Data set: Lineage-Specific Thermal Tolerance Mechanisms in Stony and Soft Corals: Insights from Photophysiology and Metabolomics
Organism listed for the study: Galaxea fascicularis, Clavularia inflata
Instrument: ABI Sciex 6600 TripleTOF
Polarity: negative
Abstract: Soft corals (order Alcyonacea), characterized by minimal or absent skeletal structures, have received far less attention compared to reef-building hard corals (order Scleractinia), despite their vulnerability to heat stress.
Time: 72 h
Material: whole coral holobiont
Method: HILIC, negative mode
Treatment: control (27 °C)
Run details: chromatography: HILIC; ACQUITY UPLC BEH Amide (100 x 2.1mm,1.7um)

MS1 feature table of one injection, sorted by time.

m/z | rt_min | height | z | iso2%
270.977 | 1.43 | 2.9e3 | - | -
195.102 | 1.43 | 2.9e3 | - | -
799.531 | 1.44 | 2.0e4 | 1 | 14
375.217 | 1.44 | 1.1e4 | - | -
122.975 | 1.44 | 1.1e4 | - | -
329.175 | 1.44 | 1.0e4 | - | -
114.936 | 1.44 | 1.0e4 | - | -
1049.568 | 1.44 | 8.7e3 | 1 | 33
496.253 | 1.44 | 5.4e3 | - | -
379.101 | 1.44 | 4.2e3 | - | -
910.612 | 1.44 | 3.7e3 | - | -
784.516 | 1.44 | 3.7e3 | - | -
397.128 | 1.44 | 3.1e3 | - | -
882.586 | 1.44 | 3.1e3 | - | -
441.211 | 1.44 | 2.9e3 | - | -
1047.555 | 1.44 | 2.9e3 | - | -
174.046 | 1.44 | 2.9e3 | - | -
913.634 | 1.44 | 2.6e3 | - | -
670.208 | 1.44 | 2.3e3 | - | -
395.242 | 1.45 | 1.6e4 | 1 | -
840.548 | 1.45 | 1.1e4 | 1 | -
623.334 | 1.45 | 9.0e3 | - | -
386.126 | 1.45 | 8.8e3 | - | -
279.074 | 1.45 | 7.2e3 | - | -
681.347 | 1.45 | 5.8e3 | - | -
686.240 | 1.45 | 5.6e3 | - | -
366.096 | 1.45 | 5.3e3 | - | -
336.040 | 1.45 | 4.5e3 | - | -
1073.567 | 1.45 | 4.0e3 | - | -
188.028 | 1.45 | 3.5e3 | - | -
311.165 | 1.45 | 3.0e3 | - | -
357.204 | 1.45 | 2.6e3 | - | -
621.299 | 1.46 | 4.2e3 | - | -
627.301 | 1.48 | 3.5e4 | 1 | -
609.346 | 1.48 | 6.7e3 | - | -
336.038 | 1.48 | 5.7e3 | - | -
607.329 | 1.48 | 3.6e3 | - | -
655.331 | 1.49 | 7.7e3 | 1 | -
142.014 | 1.49 | 5.7e3 | - | -
581.172 | 1.49 | 5.6e3 | - | -
218.013 | 1.49 | 4.7e3 | - | -
708.503 | 1.49 | 4.1e3 | - | -
351.086 | 1.49 | 4.1e3 | - | -
346.111 | 1.49 | 3.9e3 | - | -
603.300 | 1.49 | 3.7e3 | - | -
389.195 | 1.50 | 4.7e3 | - | -
576.294 | 1.50 | 4.2e3 | - | -
171.028 | 1.50 | 2.5e3 | - | -
342.084 | 1.50 | 2.1e3 | - | -
235.061 | 1.51 | 1.2e4 | - | -
232.051 | 1.51 | 8.7e3 | - | -
550.319 | 1.51 | 4.9e3 | - | -
267.145 | 1.51 | 4.8e3 | - | -
477.277 | 1.51 | 2.9e3 | - | -
253.990 | 1.51 | 2.7e3 | - | -
1022.567 | 1.52 | 3.2e3 | - | -
573.319 | 1.53 | 1.5e4 | - | -
513.299 | 1.53 | 1.4e4 | - | -
175.010 | 1.53 | 1.1e4 | - | -
490.311 | 1.53 | 3.5e3 | - | -
343.082 | 1.53 | 3.2e3 | - | -
149.986 | 1.53 | 2.8e3 | - | -
529.295 | 1.53 | 2.7e3 | - | -
407.130 | 1.53 | 2.6e3 | - | -
491.321 | 1.54 | 2.0e4 | 1 | -
551.340 | 1.54 | 1.8e4 | - | -
275.201 | 1.54 | 1.7e4 | - | -
75.009 | 1.54 | 1.5e4 | - | -
595.331 | 1.54 | 1.4e4 | 1 | -
322.023 | 1.54 | 7.1e3 | - | -
235.070 | 1.54 | 5.8e3 | - | -
527.292 | 1.55 | 1.0e4 | - | -
554.315 | 1.55 | 8.4e3 | - | -
284.267 | 1.55 | 3.0e3 | - | -
574.285 | 1.56 | 3.8e4 | 1 | -
347.258 | 1.56 | 2.1e4 | 1 | -
489.305 | 1.56 | 1.6e4 | - | -
549.324 | 1.56 | 1.5e4 | - | -
593.316 | 1.56 | 1.3e4 | 1 | -
283.067 | 1.56 | 1.3e4 | 1 | -
550.279 | 1.56 | 1.1e4 | - | -
1036.554 | 1.56 | 8.4e3 | - | -
437.121 | 1.56 | 8.1e3 | - | -
254.102 | 1.56 | 7.5e3 | - | -
1059.552 | 1.56 | 7.3e3 | - | -
273.186 | 1.56 | 6.6e3 | - | -
567.306 | 1.56 | 6.3e3 | - | -
271.059 | 1.56 | 4.6e3 | - | -
969.526 | 1.56 | 4.0e3 | 1 | -
439.195 | 1.56 | 3.7e3 | - | -
429.053 | 1.56 | 3.7e3 | - | -
141.056 | 1.56 | 3.2e3 | - | -
157.012 | 1.56 | 2.7e3 | - | -
226.069 | 1.56 | 2.5e3 | - | -
566.341 | 1.58 | 2.9e4 | 1 | -
487.288 | 1.58 | 1.3e4 | 1 | -
591.300 | 1.58 | 1.3e4 | 1 | -
523.257 | 1.58 | 1.2e4 | - | -
696.508 | 1.58 | 7.8e3 | - | -
467.140 | 1.58 | 7.8e3 | - | -
558.291 | 1.58 | 6.2e3 | - | -
559.301 | 1.58 | 5.4e3 | - | -
142.050 | 1.58 | 4.8e3 | - | -
553.325 | 1.58 | 4.0e3 | - | -
427.215 | 1.58 | 2.9e3 | - | -
637.280 | 1.58 | 2.7e3 | - | -
376.088 | 1.59 | 1.4e4 | 1 | -
503.323 | 1.60 | 2.6e4 | 1 | -
506.273 | 1.60 | 3.2e3 | - | -
174.047 | 1.60 | 2.6e3 | - | -
835.523 | 1.60 | 2.3e3 | - | -
339.191 | 1.60 | 2.3e3 | - | -
243.017 | 1.61 | 2.5e4 | - | -
936.580 | 1.61 | 2.5e4 | - | -
535.302 | 1.61 | 1.8e4 | - | -
937.570 | 1.61 | 1.7e4 | 1 | -
1035.552 | 1.61 | 1.5e4 | - | -
589.284 | 1.61 | 1.4e4 | 1 | -
564.326 | 1.61 | 8.5e3 | - | -
335.073 | 1.61 | 7.2e3 | - | -
521.251 | 1.61 | 6.8e3 | - | -
231.105 | 1.61 | 4.8e3 | - | -
968.521 | 1.61 | 4.4e3 | - | -
1060.555 | 1.61 | 4.4e3 | - | -
1037.561 | 1.61 | 4.3e3 | - | -
923.542 | 1.61 | 4.3e3 | - | -
235.047 | 1.61 | 4.3e3 | - | -
267.147 | 1.61 | 4.2e3 | - | -
346.099 | 1.61 | 3.7e3 | - | -
310.052 | 1.61 | 2.8e3 | - | -
342.087 | 1.61 | 2.8e3 | - | -
820.582 | 1.61 | 2.3e3 | - | -
400.143 | 1.62 | 3.0e4 | 1 | -
153.030 | 1.62 | 2.4e4 | - | -
278.078 | 1.62 | 2.2e4 | 1 | -
485.274 | 1.62 | 1.9e4 | 1 | -
463.291 | 1.62 | 8.7e3 | - | -
308.053 | 1.62 | 8.4e3 | - | -
265.057 | 1.62 | 7.0e3 | - | -
501.307 | 1.62 | 6.9e3 | 1 | -
253.048 | 1.62 | 6.7e3 | - | -
379.099 | 1.62 | 6.0e3 | - | -
387.140 | 1.62 | 5.7e3 | - | -
889.572 | 1.62 | 5.2e3 | - | -
232.046 | 1.62 | 4.6e3 | - | -
481.255 | 1.62 | 4.0e3 | - | -
199.170 | 1.62 | 2.8e3 | - | -
293.176 | 1.62 | 2.7e3 | - | -
353.135 | 1.63 | 1.2e4 | - | -
903.550 | 1.63 | 9.2e3 | 1 | -
393.226 | 1.63 | 8.4e3 | - | -
203.056 | 1.63 | 7.7e3 | - | -
523.307 | 1.63 | 7.1e3 | - | -
1033.537 | 1.63 | 3.8e3 | - | -
881.441 | 1.63 | 3.4e3 | - | -
414.094 | 1.63 | 3.4e3 | - | -
245.014 | 1.63 | 3.2e3 | - | -
588.202 | 1.64 | 2.9e4 | 1 | -
273.055 | 1.64 | 2.2e4 | - | -
581.204 | 1.64 | 1.2e4 | - | -
587.165 | 1.64 | 1.0e4 | - | -
891.585 | 1.64 | 9.0e3 | 1 | -
233.154 | 1.64 | 6.1e3 | - | -
1019.566 | 1.64 | 5.2e3 | - | -
907.545 | 1.64 | 5.1e3 | - | -
969.533 | 1.64 | 4.8e3 | - | -
996.544 | 1.64 | 4.3e3 | - | -
254.066 | 1.64 | 4.1e3 | - | -
862.557 | 1.64 | 3.8e3 | - | -
398.102 | 1.64 | 3.8e3 | - | -
156.066 | 1.64 | 3.5e3 | - | -
339.119 | 1.64 | 3.4e3 | - | -
217.030 | 1.64 | 2.9e3 | - | -
281.070 | 1.64 | 2.9e3 | - | -
301.103 | 1.65 | 4.7e3 | - | -
836.538 | 1.65 | 4.7e3 | - | -
894.589 | 1.65 | 4.1e3 | - | -
807.489 | 1.65 | 3.7e3 | - | -
883.456 | 1.65 | 3.6e3 | - | -
850.468 | 1.65 | 2.8e3 | - | -
201.149 | 1.67 | 2.9e4 | 1 | -
538.311 | 1.67 | 2.0e4 | 1 | -
378.093 | 1.67 | 2.0e4 | - | -
367.113 | 1.67 | 1.1e4 | - | -
219.051 | 1.67 | 8.9e3 | - | -
267.097 | 1.67 | 7.4e3 | - | -
737.415 | 1.67 | 5.8e3 | - | -
295.154 | 1.67 | 5.2e3 | - | -
890.574 | 1.67 | 3.6e3 | - | -
475.292 | 1.68 | 3.7e4 | - | -
476.280 | 1.68 | 2.3e4 | 1 | -
383.206 | 1.68 | 2.2e4 | 1 | -
871.612 | 1.68 | 1.9e4 | - | -
863.555 | 1.68 | 1.4e4 | - | -
746.510 | 1.68 | 1.2e4 | - | -
345.093 | 1.68 | 1.1e4 | - | -
279.108 | 1.68 | 7.9e3 | - | -
277.059 | 1.68 | 6.9e3 | - | -
228.080 | 1.68 | 6.4e3 | - | -
277.143 | 1.68 | 5.8e3 | - | -
